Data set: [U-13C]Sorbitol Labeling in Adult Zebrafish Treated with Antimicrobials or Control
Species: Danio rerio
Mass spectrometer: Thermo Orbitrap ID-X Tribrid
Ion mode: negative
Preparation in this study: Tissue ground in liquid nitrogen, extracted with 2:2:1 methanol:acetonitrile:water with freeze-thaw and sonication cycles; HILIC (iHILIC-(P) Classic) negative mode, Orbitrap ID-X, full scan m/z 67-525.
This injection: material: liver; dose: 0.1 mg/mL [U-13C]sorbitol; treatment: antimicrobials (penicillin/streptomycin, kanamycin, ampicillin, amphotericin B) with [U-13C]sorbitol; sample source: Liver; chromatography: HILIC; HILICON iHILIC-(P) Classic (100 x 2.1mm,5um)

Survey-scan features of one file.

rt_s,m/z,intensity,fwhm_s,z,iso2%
804,174.972,5.4e3,3,-,-
805,182.990,1.1e4,5,-,-
805,174.883,5.7e3,3,-,-
805,212.957,4.8e3,13,-,-
805,113.000,4.1e3,4,-,-
805,158.970,1.7e4,15,-,-
805,256.966,1.1e4,11,-,-
805,408.912,6.3e3,10,-,-
805,312.933,4.5e3,10,-,-
806,352.945,4.9e4,11,-,-
806,410.865,1.0e4,7,-,-
806,173.423,8.5e3,4,-,-
806,450.923,7.2e3,9,-,-
806,162.940,5.6e3,5,-,-
806,73.030,5.6e3,10,-,-
806,87.009,3.8e3,7,-,-
806,176.961,8.2e4,15,-,-
806,174.965,2.4e4,2,-,-
806,184.987,1.1e4,5,-,-
806,256.961,8.6e3,4,-,-
806,222.941,8.1e3,7,-,-
806,256.968,7.4e3,7,-,-
806,308.901,7.4e3,9,-,-
806,392.881,5.8e3,10,-,-
806,112.052,3.8e3,8,-,-
806,370.902,3.4e3,10,-,-
807,184.985,2.9e4,7,-,-
807,120.038,1.5e4,11,-,-
807,354.943,8.9e3,10,-,-
807,158.950,7.5e3,14,-,-
807,88.988,6.2e3,9,-,-
807,351.924,4.7e3,2,-,-
807,314.980,3.5e3,11,-,-
807,426.833,7.3e4,7,-,-
807,408.867,7.3e4,8,1,-
807,428.831,1.0e4,7,-,-
807,274.932,1.0e4,6,-,-
807,348.846,5.9e3,4,-,-
807,290.890,5.5e3,5,-,-
807,94.981,4.8e3,3,-,-
807,446.823,4.3e3,8,-,-
807,222.943,4.1e3,7,-,-
807,83.025,3.9e3,7,-,-
807,97.977,3.8e3,8,-,-
807,255.974,3.0e3,13,-,-
808,464.789,3.3e4,7,-,-
808,89.025,2.1e4,3,-,-
808,256.947,1.5e4,14,-,-
808,506.845,1.4e4,8,-,-
808,466.787,8.7e3,7,-,-
808,562.766,7.0e3,6,-,-
808,353.948,5.0e3,11,-,-
808,354.925,4.8e3,6,-,-
808,160.993,4.3e3,15,-,-
808,202.079,3.7e3,14,-,-
808,149.944,3.4e3,7,-,-
808,602.797,3.0e3,7,-,-
808,526.886,3.0e3,11,-,-
808,173.424,1.1e4,7,-,-
808,390.875,8.6e3,7,-,-
808,132.946,5.8e3,18,-,-
808,274.934,5.2e3,2,-,-
808,255.971,4.8e3,12,-,-
808,142.975,2.1e4,14,-,-
808,213.916,9.3e3,8,-,-
808,143.970,4.6e3,8,-,-
808,508.843,4.6e3,6,-,-
808,258.944,3.5e3,6,-,-
808,134.943,3.5e3,7,-,-
809,564.841,6.0e3,5,-,-
809,88.988,4.2e3,9,-,-
809,76.980,3.6e3,7,-,-
809,256.949,1.0e4,16,-,-
809,98.956,8.5e3,6,-,-
809,386.792,7.6e3,6,-,-
809,180.031,6.0e3,5,-,-
809,106.041,4.1e3,5,-,-
809,82.041,3.9e3,10,-,-
810,141.020,1.8e4,7,-,-
810,157.002,8.5e3,10,-,-
810,157.949,6.7e3,5,-,-
810,75.009,5.7e3,8,-,-
810,410.847,4.0e3,7,-,-
810,274.920,3.5e3,7,-,-
810,156.920,3.4e3,12,-,-
810,330.870,8.0e3,8,-,-
810,157.009,4.3e3,3,-,-
810,372.891,3.3e3,9,-,-
811,217.005,1.5e4,13,-,-
811,212.921,1.2e4,6,-,-
811,174.945,9.1e3,7,-,-
811,292.914,8.4e3,5,-,-
811,490.870,6.1e3,11,-,-
811,232.895,6.0e3,8,-,-
811,212.922,5.8e3,5,-,-
811,162.939,5.4e3,10,-,-
811,157.013,4.2e3,18,-,-
811,174.952,6.3e4,6,-,-
811,158.995,4.1e4,5,-,-
811,348.836,2.3e4,7,-,-
811,194.939,1.8e4,7,-,-
811,117.020,5.2e3,9,-,-
811,97.959,4.9e3,5,-,-
811,312.878,4.5e3,5,-,-
811,293.179,3.1e3,4,-,-
812,310.882,3.1e4,7,-,-
812,79.957,1.4e4,6,-,-
812,311.895,5.9e3,5,-,-
812,292.917,5.3e3,3,-,-
812,115.040,4.4e3,9,-,-
812,273.937,4.1e3,9,-,-
812,129.056,3.5e3,4,-,-
812,392.938,3.1e3,11,-,-
812,389.881,3.1e3,8,-,-
812,194.937,4.7e4,6,-,-
812,310.880,3.4e4,8,-,-
812,232.893,1.1e4,7,-,-
812,117.019,6.5e3,10,-,-
812,330.872,6.2e3,5,-,-
812,370.818,5.1e3,7,-,-
812,129.056,5.0e3,16,-,-
812,350.834,4.8e3,5,-,-
812,103.041,4.8e3,6,-,-
812,294.963,4.5e3,11,-,-
812,232.883,4.2e3,6,-,-
812,278.929,3.9e3,8,-,-
812,332.871,3.8e3,15,-,-
812,157.950,3.3e3,8,-,-
812,143.108,3.2e3,6,-,-
813,79.958,5.5e3,11,-,-
813,142.976,4.6e3,8,-,-
813,232.885,3.4e3,4,-,-
813,448.889,3.4e3,7,-,-
813,276.940,3.2e3,8,-,-
813,486.845,3.1e3,7,-,-
813,216.919,1.3e4,6,-,-
813,448.815,1.2e4,8,-,-
813,162.983,7.1e3,5,-,-
813,201.027,6.2e3,9,-,-
813,98.964,5.6e3,2,-,-
813,174.876,3.9e3,5,-,-
813,524.801,3.3e3,9,-,-
813,131.035,3.1e3,15,-,-
814,156.996,2.4e4,5,-,-
814,392.893,2.0e4,8,-,-
814,223.022,1.0e4,2,-,-
814,125.900,9.8e3,12,-,-
814,73.030,9.1e3,2,-,-
814,314.896,7.4e3,6,-,-
814,294.960,5.7e3,6,-,-
814,338.969,3.1e3,6,-,-
814,156.996,5.5e4,11,-,-
814,238.994,3.0e4,12,1,-
814,332.862,1.3e4,6,-,-
814,194.927,1.0e4,5,-,-
814,173.424,8.0e3,7,-,-
814,68.996,5.1e3,8,-,-
814,214.919,3.9e3,6,-,-
814,127.897,3.3e3,8,-,-
814,115.041,2.9e3,9,-,-
815,336.971,1.4e4,11,-,-
815,99.007,1.3e4,5,-,-
815,130.088,9.4e3,5,-,-
815,114.937,5.3e3,7,-,-
815,88.004,4.7e3,3,-,-
815,174.953,5.7e4,5,-,-
815,98.956,3.8e4,7,-,-
815,158.996,5.4e3,4,-,-
815,278.989,3.7e3,2,-,-
815,354.845,3.6e3,6,-,-
815,175.962,1.6e4,4,-,-
815,216.921,7.7e3,6,-,-
815,474.896,3.0e3,8,-,-
816,410.859,2.1e4,10,-,-
816,194.929,3.1e3,8,-,-
816,147.948,3.0e3,6,-,-
816,178.963,3.3e4,8,-,-
816,238.996,2.1e4,11,-,-
816,98.956,9.0e3,6,-,-
816,316.888,7.4e3,7,-,-
816,141.047,3.3e3,4,-,-
817,141.023,1.6e4,12,-,-
817,278.986,7.5e3,10,-,-
817,198.944,4.0e3,2,-,-
817,298.922,3.7e3,7,-,-
817,149.945,3.2e3,9,-,-
818,376.919,1.8e4,9,-,-
818,200.945,1.3e4,8,-,-
818,123.903,9.2e3,4,-,-
818,141.028,5.9e3,14,-,-
818,282.948,3.4e3,7,-,-
818,101.025,3.4e3,9,-,-
818,141.013,3.4e4,5,-,-
818,320.997,1.5e4,9,1,-
819,372.904,6.8e4,21,-,-
819,196.943,1.2e4,15,-,-
819,432.841,1.1e4,9,-,-
819,141.070,6.1e3,5,-,-
819,127.002,4.6e3,3,-,-
819,174.980,3.4e3,22,-,-
